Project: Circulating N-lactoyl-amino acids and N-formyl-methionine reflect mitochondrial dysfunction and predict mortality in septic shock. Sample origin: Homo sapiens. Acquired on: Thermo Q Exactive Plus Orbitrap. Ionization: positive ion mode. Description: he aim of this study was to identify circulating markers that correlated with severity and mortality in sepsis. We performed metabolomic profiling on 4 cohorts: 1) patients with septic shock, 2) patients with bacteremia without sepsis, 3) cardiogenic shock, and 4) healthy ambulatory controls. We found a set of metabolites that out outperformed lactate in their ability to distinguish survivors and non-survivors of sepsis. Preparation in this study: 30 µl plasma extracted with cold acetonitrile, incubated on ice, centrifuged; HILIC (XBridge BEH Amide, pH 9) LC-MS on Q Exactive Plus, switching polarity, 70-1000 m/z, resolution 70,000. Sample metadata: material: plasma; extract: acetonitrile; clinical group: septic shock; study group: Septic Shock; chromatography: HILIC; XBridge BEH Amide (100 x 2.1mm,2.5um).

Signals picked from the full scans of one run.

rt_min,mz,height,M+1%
5.78,637.988,4.8e5,-
5.78,696.030,4.6e5,-
5.78,505.954,3.8e5,-
5.78,694.024,3.7e5,-
5.78,134.019,3.4e5,-
5.78,534.975,3.4e5,-
5.78,719.989,3.4e5,-
5.78,698.981,3.3e5,-
5.78,547.477,3.3e5,-
5.78,669.960,3.0e5,-
5.78,301.035,2.3e5,-
5.78,816.924,1.9e5,-
5.78,93.666,1.8e5,-
5.78,125.071,1.5e5,-
5.80,104.956,5.9e5,-
5.80,104.985,5.4e5,-
5.80,268.851,4.5e5,-
5.80,576.499,2.7e5,-
5.80,868.989,2.1e5,-
5.80,296.060,1.5e5,-
5.82,720.016,9.2e5,44
5.82,75.444,8.7e5,-
5.82,500.991,7.4e5,-
5.82,896.001,6.8e5,68
5.82,128.948,6.4e5,-
5.82,622.976,6.2e5,-
5.82,84.556,5.2e5,-
5.82,867.481,4.8e5,-
5.82,657.980,4.4e5,-
5.82,679.515,3.6e5,-
5.82,531.984,3.1e5,-
5.82,940.995,2.6e5,-
5.82,874.966,2.6e5,-
5.82,555.000,2.4e5,-
5.82,87.749,2.2e5,-
5.82,978.508,2.2e5,-
5.82,745.623,1.9e5,-
5.84,773.499,9.1e5,-
5.84,802.019,7.1e5,52
5.84,638.011,6.9e5,45
5.84,575.976,6.1e5,-
5.84,949.483,4.6e5,154
5.84,78.106,4.2e5,-
5.84,884.022,3.9e5,72
5.84,843.519,3.5e5,-
5.84,751.963,3.3e5,-
5.84,87.218,3.1e5,-
5.84,128.947,2.8e5,-
5.84,80.948,2.3e5,-
5.84,108.249,1.7e5,-
5.84,606.956,1.4e5,-
5.86,267.110,7.8e5,-
5.86,919.962,7.8e5,-
5.86,744.477,7.3e5,-
5.86,244.954,6.6e5,-
5.86,814.500,6.2e5,-
5.86,186.984,6.1e5,-
5.86,978.004,5.2e5,-
5.86,937.003,4.4e5,49
5.86,381.079,4.3e5,-
5.86,908.482,3.9e5,-
5.86,761.517,3.8e5,-
5.86,93.667,2.7e5,-
5.86,246.951,2.2e5,-
5.86,966.024,2.1e5,-
5.88,785.478,6.3e5,-
5.88,960.963,6.2e5,60
5.88,333.139,5.9e5,-
5.88,826.481,5.8e5,58
5.88,269.143,4.6e5,-
5.88,989.984,4.0e5,77
5.88,675.975,3.6e5,-
5.88,187.080,2.9e5,-
5.88,123.003,1.6e5,-
5.90,90.977,8.8e5,-
5.90,228.022,8.1e5,-
5.90,847.064,6.3e5,-
5.90,529.010,6.2e5,-
5.90,207.014,5.8e5,-
5.90,540.990,4.9e5,-
5.90,622.996,4.2e5,-
5.90,734.018,3.7e5,-
5.90,582.994,3.7e5,-
5.90,663.995,3.6e5,-
5.90,251.983,3.4e5,-
5.90,693.016,3.2e5,-
5.90,268.966,3.0e5,-
5.90,442.950,2.9e5,-
5.90,488.009,2.7e5,-
5.90,747.000,2.3e5,-
5.90,541.033,2.0e5,-
5.90,253.974,1.8e5,-
5.92,461.010,1.0e6,-
5.92,625.017,9.6e5,-
5.92,152.032,9.1e5,-
5.92,765.061,8.0e5,28
5.92,543.014,6.7e5,-
5.92,707.019,6.4e5,-
5.92,570.011,6.4e5,-
5.92,789.021,4.1e5,-
5.92,652.015,4.1e5,-
5.92,511.970,3.9e5,-
5.92,377.028,3.7e5,-
5.92,371.020,3.7e5,-
5.92,499.989,3.6e5,-
5.92,253.015,3.6e5,-
5.92,459.031,3.4e5,-
5.92,871.025,2.4e5,-
5.92,269.061,2.2e5,-
5.92,929.065,2.1e5,-
5.92,186.970,1.7e5,-
5.92,611.515,1.6e5,-
5.92,722.035,1.5e5,-
5.94,187.002,6.7e5,-
5.94,187.007,6.7e5,-
5.94,581.992,5.1e5,-
5.94,593.972,3.8e5,-
5.94,186.981,3.5e5,-
5.94,528.053,2.7e5,-
5.94,268.953,2.5e5,-
5.94,186.910,2.4e5,-
5.94,128.905,1.5e5,-
5.96,364.046,5.1e5,-
5.96,269.026,3.7e5,-
5.96,78.107,3.2e5,-
5.97,282.043,7.5e5,-
5.97,563.038,6.8e5,-
5.97,422.994,4.2e5,-
5.97,232.017,4.2e5,-
5.97,110.071,3.7e5,-
5.97,212.100,3.6e5,-
5.97,446.049,3.1e5,-
5.97,610.055,2.8e5,-
5.97,587.000,2.8e5,-
5.97,241.154,2.8e5,-
5.97,973.445,2.5e5,-
5.97,698.416,2.4e5,-
5.97,560.029,2.0e5,-
5.97,517.934,1.3e5,-
5.99,109.060,9.6e5,-
5.99,399.033,8.5e5,-
5.99,314.020,6.8e5,-
5.99,341.031,6.5e5,-
5.99,340.991,6.2e5,-
5.99,481.035,6.2e5,-
5.99,105.028,5.7e5,-
5.99,257.009,5.7e5,-
5.99,104.957,4.7e5,-
5.99,645.041,4.2e5,-
5.99,269.146,3.7e5,-
5.99,268.855,3.3e5,-
5.99,396.022,2.5e5,-
5.99,504.997,2.4e5,-
5.99,187.081,2.4e5,-
5.99,587.040,2.1e5,-
5.99,129.002,1.6e5,-
5.99,520.944,1.5e5,-
5.99,364.992,1.5e5,-
6.01,259.027,6.4e5,-
6.01,133.061,6.0e5,-
6.01,362.094,5.0e5,-
6.01,423.033,2.7e5,-
6.01,281.009,2.4e5,-
6.01,106.050,2.3e5,-
6.03,250.102,8.1e5,-
6.03,155.043,5.5e5,-
6.03,109.026,4.7e5,-
6.03,251.952,3.8e5,-
6.03,296.066,3.0e5,-
6.05,239.014,8.7e5,-
6.05,283.027,8.2e5,-
6.05,768.438,3.9e5,-
6.05,365.031,3.7e5,-
6.05,321.016,3.3e5,-
6.05,378.921,2.8e5,-
6.05,967.885,2.1e5,-
6.07,128.958,9.8e5,-
6.07,128.949,8.6e5,-
6.07,460.924,5.6e5,-
6.07,105.004,5.2e5,-
6.07,791.898,4.4e5,-
6.07,135.003,2.7e5,-
6.07,803.878,2.5e5,-
6.07,187.024,2.5e5,-
6.07,178.009,2.5e5,-
6.07,680.874,2.0e5,-
6.07,266.923,1.6e5,-
6.09,296.059,5.6e5,-
6.09,105.007,3.4e5,-
6.09,996.906,3.1e5,-
6.09,460.065,3.0e5,-
6.09,296.009,2.8e5,-
6.09,721.876,2.6e5,-
6.09,463.886,2.5e5,-
6.09,128.961,2.3e5,-
6.09,203.053,2.3e5,-
6.09,651.852,2.1e5,-
6.09,516.868,2.1e5,-
6.11,128.957,8.5e5,-
6.11,378.062,7.7e5,-
